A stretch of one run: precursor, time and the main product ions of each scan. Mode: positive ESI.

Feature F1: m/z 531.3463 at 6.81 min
top, over 50% | 531.3497
high, 20 to 50% | 405.3054
mid, 5 to 20% | 529.2688 / 497.3041 / 452.2481 / 444.1480 / 429.1971 / 406.3140 / 405.1558 / 331.2642 / 222.9610 / 201.0491 / 181.1765 / 149.1001 / 133.1010 / 123.1124 / 81.0321 / 79.0521

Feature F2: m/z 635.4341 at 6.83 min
top, over 50% | 635.4319
high, 20 to 50% | 633.4169
mid, 5 to 20% | 400.9433 / 264.0647 / 145.1022
low, up to 5% | 537.2780 / 432.3734 / 427.0870 / 424.2067 / 421.2989 / 420.1719 / 406.2357 / 403.2786 / 374.1784 / 359.1229 / 355.1544 / 324.0804 / 286.0284

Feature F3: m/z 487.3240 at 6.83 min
top, over 50% | 487.3200
mid, 5 to 20% | 485.2958 / 467.3628 / 459.2115 / 444.1546 / 427.1495 / 426.1312 / 422.1579 / 422.1242 / 421.1346 / 403.1410 / 378.1660 / 244.9562 / 117.0884 / 99.0766
low, up to 5% | 442.0784 / 355.0770 / 219.0977

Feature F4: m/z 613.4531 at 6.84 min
top, over 50% | 175.1307 / 117.0889
high, 20 to 50% | 299.1988 / 233.1768 / 118.0941
mid, 5 to 20% | 610.3591 / 603.4247 / 593.2532 / 533.8062 / 405.1629 / 291.2226 / 273.2153 / 176.1329 / 173.1163 / 159.1202 / 147.1116 / 125.0948 / 115.0598

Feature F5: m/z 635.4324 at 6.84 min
top, over 50% | 635.4292
mid, 5 to 20% | 633.4528 / 633.4124 / 633.3615 / 407.1810
low, up to 5% | 632.5128 / 632.4001 / 632.2629 / 622.2529 / 614.2092 / 573.1114 / 542.1904 / 440.6544 / 287.1856 / 279.2119 / 273.1889 / 176.0699 / 153.0897

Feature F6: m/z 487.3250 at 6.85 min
top, over 50% | 487.3230
mid, 5 to 20% | 485.3392 / 470.1853 / 444.1533 / 424.1330 / 421.1365 / 405.1476 / 365.1295 / 357.1526 / 351.2136 / 331.1587 / 326.2070 / 271.1930 / 243.1746 / 163.1243 / 136.9212 / 134.0864 / 119.0823

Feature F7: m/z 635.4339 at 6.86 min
top, over 50% | 635.4387
high, 20 to 50% | 633.4183
mid, 5 to 20% | 632.4904
low, up to 5% | 633.3655 / 633.2682 / 628.3488 / 600.2008 / 587.1730 / 539.3193 / 535.2797 / 508.1769 / 483.2094 / 447.0692 / 444.1854 / 317.2098 / 301.2070 / 194.0536 / 177.0955

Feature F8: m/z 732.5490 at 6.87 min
top, over 50% | 732.5481
high, 20 to 50% | 729.4494 / 541.2256 / 417.2693 / 194.9832 / 175.1374 / 117.0876
mid, 5 to 20% | 716.5521 / 711.1711 / 684.3570 / 621.4305 / 621.2843 / 508.1733 / 441.1816 / 257.0992 / 257.0734 / 191.0162 / 151.0378

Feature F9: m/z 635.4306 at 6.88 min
top, over 50% | 635.4312
high, 20 to 50% | 633.4165
mid, 5 to 20% | 633.3577 / 477.1761 / 219.1716
low, up to 5% | 632.3809 / 603.3472 / 535.2796 / 534.2691 / 508.2880 / 469.7207 / 362.2647 / 359.1582 / 322.2310 / 312.1117 / 220.1750 / 219.1597 / 219.0954

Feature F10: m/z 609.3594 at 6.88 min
top, over 50% | 609.3595
mid, 5 to 20% | 606.3759 / 589.3074 / 577.3106 / 547.2158 / 449.9995 / 385.6514 / 358.1505 / 295.1774 / 267.7010 / 258.9865 / 222.9731 / 190.1520 / 175.1422 / 169.0192 / 149.0945 / 135.0822 / 131.0483

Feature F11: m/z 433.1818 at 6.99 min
top, over 50% | 405.1599
high, 20 to 50% | 428.1741 / 423.1776 / 406.1694 / 387.1549
mid, 5 to 20% | 431.2183 / 430.2697 / 425.1722 / 411.1776 / 388.1591 / 374.0895 / 369.1374 / 351.1225 / 258.9933 / 252.1025 / 147.0412 / 131.0985 / 119.0833

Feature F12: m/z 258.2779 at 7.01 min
top, over 50% | 258.2796
mid, 5 to 20% | 240.2707 / 230.1403
low, up to 5% | 246.0260 / 232.0041 / 227.1274 / 204.1365 / 199.0401 / 191.9942 / 190.9983 / 185.0239 / 171.0797 / 169.1719 / 137.0827 / 115.0713 / 104.0578 / 99.0711 / 83.0765

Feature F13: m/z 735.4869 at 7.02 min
top, over 50% | 735.4905
high, 20 to 50% | 733.4760
mid, 5 to 20% | 733.5571 / 686.3755 / 604.1872 / 603.3080 / 553.1885 / 549.3570 / 415.1958 / 391.2366 / 381.2345 / 369.1420 / 367.1992 / 275.2005 / 265.1311 / 206.1568 / 144.9614
low, up to 5% | 702.3967

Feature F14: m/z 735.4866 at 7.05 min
top, over 50% | 735.4879
mid, 5 to 20% | 733.4701 / 117.0920
low, up to 5% | 733.3721 / 732.4344 / 678.4318 / 670.8585 / 658.5440 / 555.3696 / 526.0611 / 446.2750 / 417.9648 / 354.1706 / 332.2333 / 223.0712 / 130.0773 / 111.0383 / 103.0776

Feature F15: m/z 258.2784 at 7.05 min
top, over 50% | 258.2779
mid, 5 to 20% | 240.2814 / 186.0064 / 159.1144
low, up to 5% | 246.1363 / 240.2603 / 235.9959 / 187.1449 / 169.0622

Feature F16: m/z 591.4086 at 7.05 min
top, over 50% | 591.4086
mid, 5 to 20% | 298.0811 / 264.9707 / 259.0652
low, up to 5% | 589.3198 / 588.4017 / 588.1729 / 578.4220 / 516.3572 / 459.3220 / 452.1893 / 436.1925 / 381.3644 / 339.0101 / 259.9983 / 258.9703 / 230.1533 / 177.0552

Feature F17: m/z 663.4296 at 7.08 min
top, over 50% | 663.4259
mid, 5 to 20% | 661.4603 / 660.4285 / 585.3098 / 566.2711 / 545.3091 / 496.2487 / 461.1912 / 405.1577 / 393.9656 / 361.1628 / 325.7257 / 217.0146 / 101.0564
low, up to 5% | 503.3430 / 333.2442 / 286.2177 / 108.0778

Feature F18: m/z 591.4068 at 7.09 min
top, over 50% | 591.4083
mid, 5 to 20% | 589.3458 / 581.0946 / 554.2879 / 527.6337 / 521.7847 / 476.6561 / 405.1486 / 399.2016 / 369.0887 / 298.1689 / 294.0450
low, up to 5% | 390.8639 / 370.1513 / 362.0004 / 318.9275 / 274.1296 / 154.9426

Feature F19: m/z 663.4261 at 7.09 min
top, over 50% | 663.4308
mid, 5 to 20% | 661.4318 / 660.3885 / 603.4413 / 603.3998 / 571.9943 / 485.6635 / 459.2732 / 387.1600 / 322.1081 / 214.0814 / 121.0833
low, up to 5% | 611.7727 / 511.2637 / 453.1781 / 417.1711 / 287.1150 / 82.9420

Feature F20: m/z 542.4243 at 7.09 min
top, over 50% | 542.4188 / 159.1454 / 117.0887 / 101.0917
high, 20 to 50% | 539.3481 / 527.3944 / 525.3998 / 504.9315 / 474.9402 / 342.7521 / 315.2127 / 239.1002 / 233.1723 / 195.1243 / 181.0697 / 175.1362 / 165.0567 / 101.0645

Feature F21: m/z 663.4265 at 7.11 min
top, over 50% | 663.4270
mid, 5 to 20% | 661.3742 / 619.2263 / 603.3943 / 592.4205 / 469.1969 / 368.1609 / 361.1283 / 336.1705 / 330.0634 / 319.0818 / 230.0683 / 199.1464 / 190.0588 / 188.1474 / 181.1169 / 149.0560 / 131.0022

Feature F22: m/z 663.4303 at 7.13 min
top, over 50% | 663.4312
mid, 5 to 20% | 661.4534 / 661.3023 / 625.2291 / 620.2090 / 587.8011 / 543.2007 / 511.2782 / 502.1903 / 487.3134 / 442.2069 / 427.0946 / 415.2559 / 411.1303 / 340.1397 / 331.1021 / 297.1182 / 279.2359

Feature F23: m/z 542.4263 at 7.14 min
top, over 50% | 542.4291 / 175.1224 / 117.0870
high, 20 to 50% | 347.2023 / 217.1839 / 101.0559
mid, 5 to 20% | 539.1511 / 492.3000 / 422.1221 / 409.3212 / 383.1802 / 335.2345 / 306.9728 / 300.0752 / 244.0721 / 209.1346 / 135.0810 / 100.0757

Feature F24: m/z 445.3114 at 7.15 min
top, over 50% | 445.3105
mid, 5 to 20% | 442.6909 / 437.1932 / 419.1848 / 419.1569 / 418.2576 / 403.1712 / 401.6536 / 401.1700 / 309.1339 / 309.0316 / 273.0049 / 259.0129 / 215.1665 / 196.1483 / 177.1326 / 169.0282 / 154.1329

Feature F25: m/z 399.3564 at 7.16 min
top, over 50% | 296.2943
high, 20 to 50% | 297.2992
mid, 5 to 20% | 399.3582
low, up to 5% | 298.3050 / 296.3376

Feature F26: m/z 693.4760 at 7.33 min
top, over 50% | 693.4736
high, 20 to 50% | 371.1633
mid, 5 to 20% | 691.4541 / 673.4247 / 583.2943 / 530.3109 / 379.2240 / 350.1785 / 349.1888 / 239.1549 / 237.1539 / 133.0860 / 117.0885 / 99.0447
low, up to 5% | 543.4238 / 419.1756 / 383.1602 / 348.1526

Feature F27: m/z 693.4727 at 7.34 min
top, over 50% | 693.4722
mid, 5 to 20% | 691.4570 / 371.1643 / 349.1815
low, up to 5% | 659.7262 / 649.2416 / 587.0768 / 534.1847 / 527.3231 / 526.3184 / 463.2347 / 459.2670 / 348.7236 / 331.7206 / 287.1811 / 255.2317 / 144.0720 / 89.0591

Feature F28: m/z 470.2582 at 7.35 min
top, over 50% | 470.2568
mid, 5 to 20% | 468.3054 / 467.9823 / 462.1666 / 454.2252 / 349.1733
low, up to 5% | 468.0952 / 419.1763 / 320.1451 / 280.1896 / 221.1368 / 214.8662 / 207.0971 / 195.0890 / 177.1084 / 155.0944 / 155.0528 / 80.0530

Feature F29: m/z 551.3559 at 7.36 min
top, over 50% | 232.1313 / 133.0845 / 89.0595
high, 20 to 50% | 548.3979 / 548.3168 / 540.8516 / 525.3052 / 481.2484 / 303.1210 / 243.1544 / 210.1261 / 199.1253 / 181.1443 / 166.0848 / 147.0785 / 117.9887 / 87.0374 / 85.0994

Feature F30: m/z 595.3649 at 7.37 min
top, over 50% | 592.8409 / 570.3388 / 569.3218 / 89.0530
high, 20 to 50% | 593.8530 / 593.3719 / 525.2851 / 521.7817 / 481.2521 / 419.2156 / 291.2092 / 273.1825 / 243.1269 / 210.1141 / 199.1239 / 177.1094 / 133.0840 / 117.0798

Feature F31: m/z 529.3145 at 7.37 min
top, over 50% | 529.3132
high, 20 to 50% | 89.0578
mid, 5 to 20% | 526.8068 / 526.2896 / 518.8245 / 419.1566 / 316.1803 / 221.1332 / 210.1115 / 188.1045 / 177.1070 / 173.0921 / 166.0961 / 147.0811 / 135.0790 / 133.0871 / 124.0789 / 102.0671

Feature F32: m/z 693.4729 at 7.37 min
top, over 50% | 693.4738
mid, 5 to 20% | 691.5076 / 691.4651 / 526.8245 / 371.1592 / 309.1884 / 191.1193
low, up to 5% | 689.5158 / 681.1113 / 673.5345 / 647.3843 / 571.1469 / 551.2322 / 514.1451 / 418.4887 / 403.2419 / 371.1201 / 222.9743

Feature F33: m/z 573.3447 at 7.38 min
top, over 50% | 573.3406
high, 20 to 50% | 570.8303 / 570.3300 / 177.1127 / 133.0833
mid, 5 to 20% | 571.2172 / 562.8522 / 519.4105 / 318.2260 / 276.1548 / 221.1386 / 210.1170 / 166.0879 / 155.0920 / 144.0912 / 144.0770 / 90.0610 / 85.0967

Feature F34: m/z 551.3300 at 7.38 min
top, over 50% | 551.3295
high, 20 to 50% | 133.0857
mid, 5 to 20% | 548.8578 / 548.4276 / 548.3845 / 548.3141 / 525.2898 / 488.3208 / 393.2121 / 320.6844 / 210.1196 / 177.1122 / 166.0866 / 89.0584 / 87.0422
low, up to 5% | 276.1606 / 208.1019 / 97.0954

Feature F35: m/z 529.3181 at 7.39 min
top, over 50% | 529.3170
high, 20 to 50% | 133.0851
mid, 5 to 20% | 527.3203 / 526.8043 / 451.7554 / 383.6595 / 378.1861 / 252.1006 / 199.1262 / 177.1087 / 173.1145 / 166.0876 / 147.0768 / 144.0792 / 134.0665 / 128.0592 / 89.0568 / 85.0989

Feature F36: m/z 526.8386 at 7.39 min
top, over 50% | 419.1891 / 402.1704 / 378.2480 / 377.2468 / 117.0912
high, 20 to 50% | 524.8555 / 509.3022 / 420.1859 / 401.1595 / 358.7454 / 277.0954 / 218.0174 / 212.0801 / 210.0329 / 161.0655 / 159.1356 / 144.0789 / 89.0580

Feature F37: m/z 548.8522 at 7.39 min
top, over 50% | 546.3662 / 545.3723
high, 20 to 50% | 516.0967 / 371.2311 / 177.1091 / 165.0862 / 133.0863 / 89.0586
mid, 5 to 20% | 494.2906 / 438.1942 / 383.1498 / 293.1803 / 243.1170 / 210.1203 / 207.1345 / 199.1262 / 166.0895 / 125.0327

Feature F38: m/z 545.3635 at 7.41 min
top, over 50% | 545.3654
mid, 5 to 20% | 543.3511 / 542.7853 / 541.3654 / 525.3620 / 495.1181 / 404.2439 / 401.1711 / 389.2388 / 383.1687 / 365.1661 / 361.1542 / 333.2455 / 234.0691 / 204.0858 / 189.1216 / 167.1414 / 97.1014

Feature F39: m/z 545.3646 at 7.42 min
top, over 50% | 545.3663
high, 20 to 50% | 543.3454
mid, 5 to 20% | 508.2492 / 466.1767 / 457.1878 / 443.1778 / 439.1802 / 420.1746 / 419.1915 / 408.1454 / 401.1683 / 384.1476 / 368.2721 / 365.1353 / 206.1015 / 205.0057 / 188.0992 / 155.1035

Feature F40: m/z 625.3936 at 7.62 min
top, over 50% | 625.3884
mid, 5 to 20% | 622.0294 / 419.2307 / 145.1194 / 87.0767
low, up to 5% | 621.8691 / 597.3781 / 554.3073 / 535.1503 / 469.0883 / 467.1296 / 453.7691 / 447.1424 / 415.9603 / 391.1982 / 204.9628 / 147.0762 / 91.0652

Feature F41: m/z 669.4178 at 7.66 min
top, over 50% | 669.4181
mid, 5 to 20% | 621.3984 / 215.0890
low, up to 5% | 635.3541 / 597.3296 / 588.1860 / 500.6509 / 483.1227 / 422.6637 / 391.1902 / 367.1246 / 341.2020 / 294.9892 / 277.1249 / 273.0863 / 246.1116 / 217.1504 / 207.1175

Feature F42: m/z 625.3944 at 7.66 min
top, over 50% | 625.3911
mid, 5 to 20% | 623.2441
low, up to 5% | 606.2102 / 491.2010 / 490.1921 / 469.1646 / 435.2322 / 317.1602 / 292.2021 / 287.1542 / 281.1732 / 209.1221 / 201.0721 / 199.0972 / 185.9954 / 171.0605 / 145.1365 / 117.0898

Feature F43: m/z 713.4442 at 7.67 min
top, over 50% | 713.4451
mid, 5 to 20% | 709.5039 / 371.1575 / 271.1505
low, up to 5% | 710.5142 / 567.0627 / 510.2345 / 505.2598 / 505.1925 / 479.2822 / 464.2519 / 385.1627 / 276.3324 / 260.1420 / 177.1023 / 161.0936 / 110.0972 / 89.0574

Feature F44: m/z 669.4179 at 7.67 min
top, over 50% | 669.4188
mid, 5 to 20% | 666.4733 / 597.3171 / 331.1741
low, up to 5% | 665.4103 / 605.4135 / 487.2205 / 435.2206 / 329.1585 / 271.1527 / 260.1255 / 230.1188 / 213.0744 / 210.1212 / 199.0934 / 199.0570 / 171.0680 / 127.0335

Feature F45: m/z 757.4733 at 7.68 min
top, over 50% | 757.4693
mid, 5 to 20% | 753.5156 / 736.4802 / 686.3765 / 612.3080 / 592.0632 / 471.9867 / 465.2166 / 362.2361 / 296.0993 / 241.9879 / 216.0052 / 93.0589
low, up to 5% | 754.1276 / 617.7937 / 221.0818 / 137.0551 / 127.0331

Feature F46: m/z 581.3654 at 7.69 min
top, over 50% | 581.3668
mid, 5 to 20% | 175.1340 / 117.0910 / 101.0986
low, up to 5% | 551.5564 / 510.2683 / 509.3011 / 483.1558 / 419.1811 / 401.1618 / 370.8686 / 331.1873 / 275.2183 / 223.0941 / 211.1263 / 159.1222 / 156.0744 / 154.9660

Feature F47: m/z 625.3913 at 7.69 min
top, over 50% | 625.3932
mid, 5 to 20% | 623.2467 / 391.2025 / 375.2144
low, up to 5% | 623.3635 / 604.4191 / 563.2242 / 553.2982 / 546.2100 / 541.0356 / 522.2088 / 487.2072 / 325.3809 / 243.1171 / 202.1651 / 171.0520 / 134.0720 / 117.0688

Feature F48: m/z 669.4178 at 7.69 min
top, over 50% | 669.4163
mid, 5 to 20% | 464.4361 / 419.2185 / 185.0797 / 171.0614
low, up to 5% | 597.3110 / 545.3864 / 541.2472 / 527.2529 / 484.1815 / 471.2051 / 345.2143 / 331.1746 / 311.0930 / 303.1547 / 241.0164 / 147.0807 / 134.1075

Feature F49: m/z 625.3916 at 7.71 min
top, over 50% | 625.3989
mid, 5 to 20% | 623.2481 / 622.0208 / 600.3024 / 554.3281 / 535.1949 / 533.3273 / 462.2407 / 431.1622 / 289.9530 / 232.0799 / 211.9908 / 191.9608 / 80.0532
low, up to 5% | 621.1337 / 419.0945 / 277.2156 / 275.1634

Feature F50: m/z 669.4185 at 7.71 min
top, over 50% | 669.4169
mid, 5 to 20% | 617.3171 / 564.0627 / 557.2650 / 485.5259 / 479.1871 / 435.2146 / 317.8983 / 298.6740 / 246.0995 / 215.0145 / 157.1071 / 113.1001
low, up to 5% | 565.2184 / 533.2291 / 436.1504 / 307.0179 / 289.1256

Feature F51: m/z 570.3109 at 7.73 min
top, over 50% | 570.3083
high, 20 to 50% | 105.0688
mid, 5 to 20% | 568.3278 / 567.8597 / 567.8240 / 512.9773 / 455.2224 / 374.2077 / 353.6865 / 293.0612 / 276.1569 / 208.0987 / 204.0675 / 191.1046 / 188.1029 / 166.0889 / 147.0758 / 146.0916

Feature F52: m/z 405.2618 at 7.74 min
top, over 50% | 405.2599
mid, 5 to 20% | 336.1539 / 320.9670 / 308.9436 / 269.0810 / 194.9741
low, up to 5% | 403.1220 / 402.1726 / 316.0190 / 295.0857 / 293.1283

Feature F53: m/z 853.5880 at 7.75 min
top, over 50% | 853.5861
low, up to 5% | 849.6230 / 849.5383 / 817.3043 / 809.8322 / 809.0060 / 726.4248 / 719.4968 / 697.0366 / 678.3900 / 661.9832 / 636.8746 / 615.3956 / 361.2222 / 327.1457 / 271.0469 / 232.9346 / 207.0682

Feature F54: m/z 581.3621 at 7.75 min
top, over 50% | 581.3688
mid, 5 to 20% | 577.2362 / 548.3013 / 415.1783 / 395.2872 / 322.2510 / 271.0557 / 263.1007 / 261.2248 / 225.1306 / 203.0418 / 175.1348 / 157.1208 / 155.0701 / 145.0112 / 118.0966 / 114.9157 / 99.0751

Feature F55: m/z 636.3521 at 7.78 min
top, over 50% | 636.3432
high, 20 to 50% | 633.8720 / 105.0692
mid, 5 to 20% | 634.3723 / 633.3300 / 573.8271 / 573.3137 / 509.2815 / 320.1827 / 254.1363 / 247.0761 / 225.1228 / 221.1394 / 133.0840 / 106.0714
low, up to 5% | 505.6534 / 190.1155 / 188.0984

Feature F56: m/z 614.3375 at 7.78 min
top, over 50% | 614.3341 / 105.0700
high, 20 to 50% | 611.3270
mid, 5 to 20% | 611.8170 / 611.2852 / 536.2307 / 481.2776 / 397.7230 / 271.1422 / 270.1606 / 249.1393 / 243.1208 / 233.0687 / 225.1139 / 223.1147 / 172.9414 / 152.0566 / 133.0837

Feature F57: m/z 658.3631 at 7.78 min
top, over 50% | 658.3594
mid, 5 to 20% | 656.3703 / 639.4188 / 614.8230 / 594.3675 / 567.2946 / 543.3058 / 416.6601 / 361.2318 / 308.6693 / 269.1405 / 232.1286 / 171.0586 / 169.1012 / 133.0816 / 123.0714 / 105.0685 / 89.0584

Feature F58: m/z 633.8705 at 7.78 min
top, over 50% | 177.1077 / 105.0663
high, 20 to 50% | 631.3615 / 527.2754 / 461.2463 / 435.2283 / 428.5128 / 330.1827 / 319.6933 / 243.1408 / 236.1349 / 225.0782 / 207.0618 / 131.0889 / 131.0700 / 122.0667 / 89.0573 / 79.0527

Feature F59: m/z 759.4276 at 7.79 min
top, over 50% | 759.4258
high, 20 to 50% | 757.4681
mid, 5 to 20% | 590.4341 / 580.5988 / 535.2844 / 465.2127
low, up to 5% | 755.9097 / 694.6518 / 548.4363 / 536.2924 / 466.2138 / 430.1607 / 346.6748 / 333.1699 / 317.2135 / 261.1213 / 133.1008 / 85.0258

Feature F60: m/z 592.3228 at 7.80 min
top, over 50% | 592.3187 / 105.0683
mid, 5 to 20% | 590.3480 / 589.8372 / 589.3176 / 529.3064 / 225.1234 / 210.1120 / 188.1019 / 177.1111 / 133.0859 / 89.0578
low, up to 5% | 581.8391 / 529.2548 / 287.1436 / 243.1533 / 233.0664 / 232.1307

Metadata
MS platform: maXis 4G
Run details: run type: blank
Title: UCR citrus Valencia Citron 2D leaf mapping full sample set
